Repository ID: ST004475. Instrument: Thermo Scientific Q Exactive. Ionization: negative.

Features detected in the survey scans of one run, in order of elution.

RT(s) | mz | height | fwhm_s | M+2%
72 | 282.995 | 1.2e5 | 6 | -
72 | 341.196 | 9.3e4 | 6 | -
72 | 315.058 | 2.5e5 | 5 | -
72 | 309.280 | 2.5e5 | 2 | -
72 | 297.280 | 2.5e5 | 3 | -
72 | 205.160 | 2.4e5 | 6 | -
72 | 658.516 | 2.3e5 | 3 | -
72 | 358.993 | 2.3e5 | 3 | -
72 | 411.334 | 1.1e5 | 3 | -
73 | 301.006 | 3.5e5 | 5 | -
73 | 377.004 | 2.5e5 | 3 | -
73 | 486.080 | 2.1e5 | 2 | -
73 | 451.306 | 1.6e5 | 7 | -
73 | 496.045 | 1.2e5 | 9 | -
73 | 280.094 | 1.0e5 | 16 | -
74 | 339.290 | 3.2e5 | 3 | -
74 | 315.254 | 3.0e5 | 3 | -
74 | 241.217 | 2.7e5 | 3 | -
74 | 301.023 | 2.6e5 | 9 | -
74 | 354.175 | 2.6e5 | 3 | -
74 | 328.231 | 2.5e5 | 2 | -
74 | 360.200 | 2.4e5 | 3 | -
74 | 630.485 | 2.2e5 | 2 | -
74 | 313.275 | 1.8e5 | 2 | -
74 | 537.488 | 1.6e5 | 2 | -
74 | 226.007 | 1.3e5 | 12 | -
74 | 177.092 | 9.8e4 | 10 | -
74 | 313.238 | 3.5e5 | 3 | -
74 | 309.171 | 3.5e5 | 4 | -
74 | 328.159 | 3.4e5 | 2 | -
74 | 480.309 | 3.3e5 | 3 | -
74 | 272.169 | 3.1e5 | 3 | -
74 | 331.176 | 3.1e5 | 5 | -
74 | 221.155 | 3.0e5 | 11 | -
74 | 375.034 | 3.0e5 | 3 | -
74 | 265.075 | 2.8e5 | 9 | -
74 | 307.195 | 2.7e5 | 3 | -
74 | 311.223 | 2.3e5 | 3 | -
74 | 253.217 | 2.3e5 | 4 | -
74 | 578.346 | 2.2e5 | 3 | -
74 | 295.228 | 1.7e5 | 5 | -
74 | 355.285 | 1.6e5 | 2 | -
74 | 363.202 | 1.6e5 | 10 | -
74 | 243.160 | 1.5e5 | 11 | -
74 | 373.187 | 1.4e5 | 11 | -
74 | 379.197 | 1.3e5 | 4 | -
74 | 243.196 | 1.1e5 | 3 | -
74 | 345.191 | 9.3e4 | 6 | -
75 | 269.139 | 2.8e5 | 12 | -
75 | 257.176 | 2.7e5 | 3 | -
75 | 315.181 | 2.7e5 | 7 | -
75 | 257.139 | 2.6e5 | 9 | -
75 | 285.207 | 2.3e5 | 6 | -
75 | 236.105 | 2.3e5 | 5 | -
75 | 280.138 | 2.3e5 | 3 | -
75 | 391.197 | 2.3e5 | 5 | -
75 | 451.213 | 2.3e5 | 4 | -
75 | 199.134 | 2.0e5 | 15 | -
75 | 305.160 | 2.0e5 | 18 | -
75 | 327.254 | 1.9e5 | 4 | -
75 | 227.129 | 1.7e5 | 10 | -
75 | 329.161 | 1.7e5 | 6 | -
75 | 241.144 | 1.7e5 | 10 | -
75 | 235.170 | 1.7e5 | 3 | -
75 | 287.150 | 1.7e5 | 9 | -
75 | 167.071 | 1.6e5 | 16 | -
75 | 207.139 | 1.5e5 | 12 | -
75 | 375.202 | 1.5e5 | 9 | -
75 | 351.166 | 1.4e5 | 8 | -
75 | 241.181 | 1.4e5 | 5 | -
75 | 287.114 | 1.3e5 | 9 | -
75 | 365.182 | 1.3e5 | 7 | -
75 | 289.166 | 1.2e5 | 6 | -
75 | 227.165 | 1.2e5 | 6 | -
75 | 274.112 | 1.2e5 | 5 | -
75 | 373.223 | 1.2e5 | 5 | -
75 | 393.213 | 1.2e5 | 10 | -
75 | 407.228 | 1.0e5 | 9 | -
75 | 335.171 | 3.2e5 | 9 | -
75 | 239.129 | 2.5e5 | 9 | -
75 | 347.171 | 2.3e5 | 8 | -
75 | 303.145 | 2.1e5 | 10 | -
75 | 195.139 | 1.8e5 | 6 | -
75 | 213.077 | 1.7e5 | 14 | -
75 | 253.144 | 1.7e5 | 17 | -
75 | 246.981 | 1.6e5 | 7 | -
75 | 285.171 | 1.4e5 | 8 | -
75 | 180.033 | 1.2e5 | 7 | -
75 | 206.057 | 1.2e5 | 15 | -
76 | 229.108 | 2.3e5 | 9 | -
76 | 315.145 | 2.1e5 | 10 | -
76 | 271.119 | 1.9e5 | 9 | -
76 | 231.124 | 1.8e5 | 10 | -
76 | 241.108 | 1.8e5 | 16 | -
76 | 257.103 | 1.8e5 | 9 | -
76 | 229.144 | 1.5e5 | 12 | -
76 | 144.067 | 1.4e5 | 9 | -
76 | 225.113 | 1.3e5 | 8 | -
76 | 359.208 | 1.3e5 | 5 | -
76 | 345.155 | 1.2e5 | 9 | -
76 | 219.124 | 1.0e5 | 9 | -
76 | 142.051 | 9.4e4 | 16 | -
76 | 114.935 | 9.1e4 | 6 | -
76 | 153.056 | 7.8e4 | 15 | -
76 | 97.066 | 3.4e5 | 10 | -
76 | 201.113 | 3.1e5 | 11 | -
76 | 476.060 | 3.0e5 | 10 | -
76 | 275.114 | 2.8e5 | 10 | -
76 | 275.150 | 2.6e5 | 11 | -
76 | 349.187 | 2.5e5 | 9 | -
76 | 159.939 | 2.2e5 | 9 | -
76 | 117.929 | 1.9e5 | 7 | -
76 | 164.035 | 1.8e5 | 12 | -
76 | 104.021 | 1.8e5 | 12 | -
76 | 149.945 | 1.8e5 | 5 | -
76 | 215.129 | 1.5e5 | 10 | -
76 | 116.043 | 1.4e5 | 24 | -
76 | 143.035 | 1.4e5 | 11 | -
76 | 307.140 | 1.3e5 | 8 | -
76 | 389.218 | 1.2e5 | 6 | -
76 | 97.029 | 1.2e5 | 14 | -
76 | 125.061 | 1.2e5 | 9 | -
76 | 263.012 | 1.1e5 | 7 | -
76 | 255.124 | 1.1e5 | 10 | -
76 | 181.087 | 9.7e4 | 12 | -
76 | 227.004 | 7.8e4 | 8 | -
77 | 157.050 | 3.1e5 | 12 | -
77 | 219.087 | 2.7e5 | 10 | -
77 | 456.182 | 2.2e5 | 6 | -
77 | 145.087 | 2.0e5 | 14 | -
77 | 171.958 | 1.8e5 | 5 | -
77 | 235.119 | 1.6e5 | 11 | -
77 | 157.872 | 1.6e5 | 6 | -
77 | 94.972 | 1.5e5 | 11 | -
77 | 126.936 | 1.3e5 | 8 | -
77 | 227.092 | 1.3e5 | 10 | -
77 | 261.134 | 1.2e5 | 8 | -
77 | 387.026 | 1.2e5 | 5 | -
77 | 328.984 | 1.1e5 | 6 | -
77 | 94.030 | 1.0e5 | 20 | -
77 | 156.001 | 9.5e4 | 17 | -
77 | 166.051 | 8.4e4 | 13 | -
77 | 202.072 | 7.7e4 | 5 | -
77 | 173.956 | 7.5e4 | 3 | -
78 | 127.897 | 3.5e5 | 11 | -
78 | 146.908 | 3.4e5 | 6 | -
78 | 180.923 | 2.4e5 | 6 | -
78 | 191.092 | 2.3e5 | 10 | -
78 | 133.051 | 2.3e5 | 9 | -
78 | 235.974 | 2.1e5 | 14 | -
78 | 178.815 | 2.0e5 | 5 | -
78 | 114.936 | 1.9e5 | 13 | -
78 | 412.192 | 1.8e5 | 6 | -
78 | 127.076 | 1.7e5 | 11 | -
78 | 220.996 | 1.7e5 | 13 | -
78 | 381.009 | 1.7e5 | 8 | -
78 | 127.997 | 1.6e5 | 15 | -
78 | 115.004 | 1.5e5 | 10 | -
78 | 454.188 | 1.5e5 | 7 | -
78 | 148.906 | 1.5e5 | 6 | -
78 | 150.056 | 1.5e5 | 27 | -
78 | 176.817 | 1.4e5 | 4 | -
78 | 72.993 | 1.4e5 | 16 | -
78 | 112.015 | 1.3e5 | 10 | -
78 | 169.050 | 1.2e5 | 11 | -
78 | 154.947 | 1.2e5 | 6 | -
78 | 345.015 | 1.1e5 | 6 | -
78 | 484.213 | 1.1e5 | 5 | -
78 | 153.031 | 8.1e4 | 14 | -
78 | 82.954 | 3.5e5 | 7 | -
78 | 189.077 | 2.0e5 | 10 | -
78 | 153.981 | 1.3e5 | 6 | -
78 | 163.040 | 9.9e4 | 14 | -
78 | 243.087 | 8.7e4 | 3 | -
78 | 129.092 | 6.8e4 | 7 | -
79 | 283.028 | 2.1e5 | 10 | -
79 | 475.066 | 1.8e5 | 10 | -
79 | 131.035 | 1.4e5 | 23 | -
79 | 169.849 | 1.3e5 | 3 | -
79 | 158.989 | 1.1e5 | 11 | -
79 | 133.992 | 1.1e5 | 5 | -
79 | 116.935 | 1.0e5 | 10 | -
79 | 76.012 | 9.4e4 | 11 | -
79 | 108.046 | 8.2e4 | 13 | -
79 | 202.026 | 3.0e5 | 18 | -
79 | 248.997 | 2.8e5 | 6 | -
79 | 115.921 | 2.0e5 | 11 | -
79 | 84.951 | 1.6e5 | 6 | -
79 | 128.045 | 1.4e5 | 13 | -
79 | 167.851 | 1.1e5 | 2 | -
79 | 83.050 | 1.1e5 | 11 | -
79 | 178.051 | 8.7e4 | 13 | -
79 | 179.035 | 8.7e4 | 11 | -
79 | 246.008 | 7.6e4 | 3 | -
80 | 143.991 | 2.1e5 | 7 | -
80 | 239.033 | 1.1e5 | 9 | -
80 | 172.098 | 1.0e5 | 11 | -
80 | 216.033 | 1.0e5 | 13 | -
80 | 111.009 | 9.1e4 | 14 | -
80 | 130.944 | 8.7e4 | 14 | -
